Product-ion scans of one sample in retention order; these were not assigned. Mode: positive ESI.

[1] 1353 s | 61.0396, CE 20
idx,Product m/z,Relative %
1,52.353,100

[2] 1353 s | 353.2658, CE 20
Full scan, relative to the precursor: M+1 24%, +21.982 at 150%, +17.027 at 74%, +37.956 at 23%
idx,Product m/z,Relative %
1,43.054,74
2,45.032,34
3,71.084,100
4,73.026,85
5,172.858,38
6,206.841,30
7,207.874,32
8,215.867,66
9,272.807,87
10,292.904,79
11,313.092,72

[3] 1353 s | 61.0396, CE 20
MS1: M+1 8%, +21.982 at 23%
idx,Product m/z,Relative %
1,43.984,100

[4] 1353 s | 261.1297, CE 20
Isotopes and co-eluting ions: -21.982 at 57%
idx,Product m/z,Relative %
1,43.060,80
2,43.068,18
3,55.935,67
4,56.942,52
5,70.064,100
6,111.039,79
7,117.958,74
8,229.953,56
9,261.128,57

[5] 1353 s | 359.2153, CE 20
idx,Product m/z,Relative %
1,53.031,13
2,77.038,79
3,192.913,58
4,209.887,45
5,221.010,100
6,302.804,51
7,359.220,58

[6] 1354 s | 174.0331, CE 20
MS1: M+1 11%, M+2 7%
idx,Product m/z,Relative %
1,86.788,100

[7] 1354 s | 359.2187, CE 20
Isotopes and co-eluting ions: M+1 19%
idx,Product m/z,Relative %
1,57.070,77
2,129.946,61
3,165.999,88
4,250.835,56
5,280.273,16
6,281.916,100
7,341.305,88
8,347.380,16

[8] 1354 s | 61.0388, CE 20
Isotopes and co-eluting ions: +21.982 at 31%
idx,Product m/z,Relative %
1,43.983,100

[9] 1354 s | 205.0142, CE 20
idx,Product m/z,Relative %
1,55.935,100
2,56.942,98
3,142.868,61
4,157.450,20

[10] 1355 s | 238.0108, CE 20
idx,Product m/z,Relative %
1,45.033,100
2,45.041,16
3,46.036,59
4,52.557,8
5,55.055,40
6,55.934,33
7,56.964,43
8,101.061,39
9,147.612,8
10,166.266,8
11,184.301,8
12,198.597,8
13,206.993,35

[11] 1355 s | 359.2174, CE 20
idx,Product m/z,Relative %
1,57.070,35
2,61.039,36
3,112.954,7
4,183.912,20
5,245.034,7
6,359.219,100

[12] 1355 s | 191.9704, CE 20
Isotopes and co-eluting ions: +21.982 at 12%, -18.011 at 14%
idx,Product m/z,Relative %
1,45.037,91
2,55.934,100
3,87.243,16
4,100.603,16

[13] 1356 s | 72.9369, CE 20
idx,Product m/z,Relative %
1,55.935,100
2,55.941,61
3,72.939,51

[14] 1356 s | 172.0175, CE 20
idx,Product m/z,Relative %
1,88.422,100
2,114.361,100

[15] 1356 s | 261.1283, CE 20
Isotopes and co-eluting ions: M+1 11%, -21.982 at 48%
idx,Product m/z,Relative %
1,55.934,100
2,72.936,46
3,140.961,23
4,149.981,34
5,159.969,33
6,183.961,19
7,200.972,22

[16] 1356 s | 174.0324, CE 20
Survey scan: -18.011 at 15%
idx,Product m/z,Relative %
1,173.085,100

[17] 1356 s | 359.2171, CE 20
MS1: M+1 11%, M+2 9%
idx,Product m/z,Relative %
1,61.039,94
2,83.085,100
3,99.044,59
4,166.908,56
5,245.956,69
6,340.901,74
7,359.217,57

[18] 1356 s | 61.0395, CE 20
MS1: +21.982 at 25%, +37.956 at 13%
idx,Product m/z,Relative %
1,41.558,100

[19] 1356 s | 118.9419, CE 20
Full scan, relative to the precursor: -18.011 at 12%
idx,Product m/z,Relative %
1,46.016,100
2,49.618,100

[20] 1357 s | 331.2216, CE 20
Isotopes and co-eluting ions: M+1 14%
idx,Product m/z,Relative %
1,43.057,55
2,55.935,55
3,57.033,28
4,57.068,100
5,112.969,26
6,129.971,23
7,130.976,30
8,132.902,40
9,146.966,39
10,149.906,24
11,167.919,35
12,173.981,61
13,182.936,30
14,185.928,35
15,197.191,56
16,208.960,29
17,209.970,23
18,246.992,34
19,251.852,25
20,270.968,31
21,314.277,41
22,331.220,76

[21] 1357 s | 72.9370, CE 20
idx,Product m/z,Relative %
1,55.935,100
2,68.819,5
3,72.935,12

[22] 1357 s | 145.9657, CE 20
idx,Product m/z,Relative %
1,43.452,19
2,71.929,100

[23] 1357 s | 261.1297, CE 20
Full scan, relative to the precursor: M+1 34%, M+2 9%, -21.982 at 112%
idx,Product m/z,Relative %
1,56.964,73
2,120.958,29
3,134.169,19
4,159.993,69
5,200.200,65
6,257.924,19
7,261.130,100

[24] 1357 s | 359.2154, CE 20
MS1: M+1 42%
idx,Product m/z,Relative %
1,43.054,100
2,123.115,61
3,133.102,40
4,245.954,31
5,270.980,50
6,296.945,21
7,301.140,84
8,359.217,63

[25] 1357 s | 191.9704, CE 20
idx,Product m/z,Relative %
1,69.775,98
2,132.957,77
3,145.098,100
4,169.087,21

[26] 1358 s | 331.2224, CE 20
idx,Product m/z,Relative %
1,41.040,45
2,43.019,48
3,45.033,64
4,55.934,90
5,57.070,100
6,95.092,59
7,113.973,31
8,130.980,65
9,150.914,30
10,160.907,25
11,167.915,41
12,180.987,46
13,191.952,32
14,191.993,37
15,193.123,37
16,212.888,46
17,222.941,55
18,241.952,36
19,255.020,49
20,255.258,26
21,270.025,32
22,287.891,37

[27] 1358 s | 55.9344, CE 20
idx,Product m/z,Relative %
1,55.935,100

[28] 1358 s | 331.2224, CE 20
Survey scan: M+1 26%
idx,Product m/z,Relative %
1,43.054,35
2,55.935,100
3,55.944,54
4,56.025,53
5,102.948,44
6,169.907,31
7,193.962,23
8,209.962,56
9,211.007,22
10,228.980,48
11,245.955,82
12,256.975,33
13,331.223,24

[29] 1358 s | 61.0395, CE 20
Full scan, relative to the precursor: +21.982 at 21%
idx,Product m/z,Relative %
1,43.985,100

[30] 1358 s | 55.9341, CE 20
idx,Product m/z,Relative %
1,55.933,100
2,55.941,25

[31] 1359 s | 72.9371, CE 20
idx,Product m/z,Relative %
1,55.934,100
2,72.938,78

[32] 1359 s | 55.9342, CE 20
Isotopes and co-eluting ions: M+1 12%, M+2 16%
idx,Product m/z,Relative %
1,55.935,100

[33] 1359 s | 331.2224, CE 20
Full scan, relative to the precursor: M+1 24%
idx,Product m/z,Relative %
1,41.038,100
2,55.934,45
3,115.957,50
4,150.913,28
5,156.022,50
6,188.969,42
7,223.946,33
8,225.897,24
9,227.965,20
10,228.984,18
11,245.961,39
12,313.274,43
13,331.220,29

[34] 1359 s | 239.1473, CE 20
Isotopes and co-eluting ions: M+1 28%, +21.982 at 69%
idx,Product m/z,Relative %
1,45.034,100
2,55.053,23
3,71.950,23
4,72.937,34
5,89.061,29
6,104.956,6
7,124.966,23
8,164.985,12

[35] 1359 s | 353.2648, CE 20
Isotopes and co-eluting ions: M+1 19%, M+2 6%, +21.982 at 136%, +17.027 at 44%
idx,Product m/z,Relative %
1,115.937,100
2,226.017,17
3,265.891,44

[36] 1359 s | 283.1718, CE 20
idx,Product m/z,Relative %
1,42.234,13
2,43.018,87
3,43.056,100
4,44.012,65
5,45.033,71
6,67.878,28
7,111.079,71
8,139.604,13
9,146.973,85
10,146.998,13
11,163.924,61
12,178.484,13
13,180.094,57
14,190.873,46
15,230.027,13
16,249.021,55

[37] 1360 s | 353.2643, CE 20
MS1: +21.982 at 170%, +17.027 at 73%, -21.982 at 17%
idx,Product m/z,Relative %
1,45.066,12
2,46.065,77
3,61.039,44
4,71.085,42
5,113.888,12
6,117.971,12
7,121.061,100
8,143.857,46
9,180.857,67
10,202.838,46
11,227.124,49
12,259.862,12
13,278.891,45
14,292.948,55
15,293.204,36

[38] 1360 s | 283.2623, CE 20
idx,Product m/z,Relative %
1,45.033,100
2,45.392,20
3,47.531,37
4,55.055,24
5,57.069,58
6,57.479,6
7,85.654,6
8,89.057,23
9,95.086,25
10,117.884,6
11,132.904,26
12,141.894,6
13,176.140,6
14,226.212,18

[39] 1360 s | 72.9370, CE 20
idx,Product m/z,Relative %
1,55.934,100

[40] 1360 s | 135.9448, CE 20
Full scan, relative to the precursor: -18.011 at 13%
idx,Product m/z,Relative %
1,41.039,100
2,55.934,58
3,76.872,16

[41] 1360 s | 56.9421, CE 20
idx,Product m/z,Relative %
1,55.935,100
2,56.941,34
3,56.968,43

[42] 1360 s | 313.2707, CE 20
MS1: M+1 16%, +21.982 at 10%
idx,Product m/z,Relative %
1,43.017,81
2,43.053,100
3,175.924,72
4,246.900,85
5,255.156,62
6,293.132,19

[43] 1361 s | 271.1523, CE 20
idx,Product m/z,Relative %
1,43.028,72
2,73.068,22
3,131.982,54
4,192.972,100
5,210.062,40
6,227.933,60
7,254.246,83

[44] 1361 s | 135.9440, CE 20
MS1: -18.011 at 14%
idx,Product m/z,Relative %
1,50.380,16
2,51.737,16
3,53.058,100

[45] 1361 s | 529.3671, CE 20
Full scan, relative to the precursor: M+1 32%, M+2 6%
idx,Product m/z,Relative %
1,61.041,100
2,166.860,16
3,209.808,16
4,240.852,40
5,441.823,62
6,457.259,16
7,501.854,16

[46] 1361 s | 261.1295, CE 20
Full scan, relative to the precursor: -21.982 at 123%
idx,Product m/z,Relative %
1,43.017,79
2,55.931,16
3,79.012,19
4,97.968,53
5,117.932,59
6,122.948,74
7,143.087,16
8,163.976,50
9,164.977,59
10,217.991,100
11,261.133,55

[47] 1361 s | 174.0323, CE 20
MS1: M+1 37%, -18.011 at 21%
idx,Product m/z,Relative %
1,40.431,21
2,43.060,98
3,71.670,43
4,88.980,69
5,114.996,100

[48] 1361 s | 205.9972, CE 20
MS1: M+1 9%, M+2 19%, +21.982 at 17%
idx,Product m/z,Relative %
1,55.935,100
2,58.942,11
3,137.536,11

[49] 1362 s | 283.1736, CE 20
idx,Product m/z,Relative %
1,41.038,36
2,43.057,11
3,45.033,100
4,45.110,2
5,46.064,4
6,47.012,12
7,55.055,16
8,56.082,2
9,57.069,45
10,58.073,16
11,71.049,10
12,71.085,12
13,82.301,2
14,83.021,11
15,83.033,5
16,135.115,15
17,135.946,12
18,146.975,11
19,154.567,2
20,160.210,2
21,182.091,10
22,197.028,11

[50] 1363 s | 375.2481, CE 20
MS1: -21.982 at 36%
idx,Product m/z,Relative %
1,173.240,3
2,375.249,100

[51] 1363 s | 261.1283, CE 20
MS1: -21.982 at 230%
idx,Product m/z,Relative %
1,41.041,100
2,147.116,67
3,160.089,35
4,202.962,67
5,261.130,58

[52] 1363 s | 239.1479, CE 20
idx,Product m/z,Relative %
1,45.033,100
2,55.934,28
3,71.084,9
4,72.045,20
5,95.090,17
6,102.948,9
7,104.615,2
8,118.941,11
9,140.113,2
10,144.989,2
11,146.975,18
12,159.981,10
13,160.911,7

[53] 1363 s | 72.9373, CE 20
idx,Product m/z,Relative %
1,55.935,51
2,56.935,17
3,72.937,100

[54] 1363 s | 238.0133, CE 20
idx,Product m/z,Relative %
1,45.034,100
2,93.011,6
3,105.033,43
4,126.161,6
5,134.099,32
6,147.987,21
7,176.999,23
8,206.995,26

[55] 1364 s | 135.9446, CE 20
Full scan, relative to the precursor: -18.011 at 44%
idx,Product m/z,Relative %
1,42.530,22
2,94.654,22
3,118.919,100

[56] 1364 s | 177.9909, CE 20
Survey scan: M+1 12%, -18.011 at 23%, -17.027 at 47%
idx,Product m/z,Relative %
1,43.054,100
2,55.934,84
3,56.020,32
4,56.934,50

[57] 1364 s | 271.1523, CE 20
idx,Product m/z,Relative %
1,45.033,100
2,70.942,17
3,125.944,81
4,143.036,17
5,149.937,87
6,150.913,70
7,150.934,48
8,179.012,59
9,254.247,76

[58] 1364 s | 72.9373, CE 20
idx,Product m/z,Relative %
1,50.284,8
2,55.934,100
3,72.937,56

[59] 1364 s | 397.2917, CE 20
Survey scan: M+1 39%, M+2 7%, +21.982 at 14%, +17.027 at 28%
idx,Product m/z,Relative %
1,45.034,68
2,61.039,100
3,121.064,46
4,121.080,50
5,165.089,22
6,180.063,24
7,185.190,8
8,197.887,27
9,211.142,8
10,222.958,37
11,227.125,32
12,230.961,22
13,247.204,26
14,274.337,8
15,290.903,26
16,292.234,29
17,303.995,8

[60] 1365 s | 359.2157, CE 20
idx,Product m/z,Relative %
1,43.017,78
2,55.054,59
3,57.069,90
4,141.877,100
5,143.855,18
6,152.918,69
7,176.006,90
8,201.862,71
9,246.816,51
10,255.824,18
11,292.855,65
12,311.952,18
13,316.920,39

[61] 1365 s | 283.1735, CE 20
idx,Product m/z,Relative %
1,41.040,67
2,43.056,31
3,45.033,100
4,56.934,22
5,57.071,53
6,67.272,4
7,73.028,41
8,74.195,4
9,82.074,25
10,112.717,4
11,142.085,22
12,161.963,19
13,164.983,16
14,195.122,15
15,199.076,15
16,217.896,12

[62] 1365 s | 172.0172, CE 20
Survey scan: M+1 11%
idx,Product m/z,Relative %
1,48.366,35
2,55.934,100

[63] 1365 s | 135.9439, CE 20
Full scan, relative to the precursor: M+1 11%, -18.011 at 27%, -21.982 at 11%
idx,Product m/z,Relative %
1,49.132,100
2,65.266,100
3,92.004,100

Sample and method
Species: Homo sapiens
Instrument: Bruker TIMS tof MS
Sample: material: urine; extract: FASP residue (concentrate); chromatography: Reversed phase; Bruker Intensity Solo 1.8 C18-2 (2.1 × 100 mm 1.8 μm 90 Å)
Study: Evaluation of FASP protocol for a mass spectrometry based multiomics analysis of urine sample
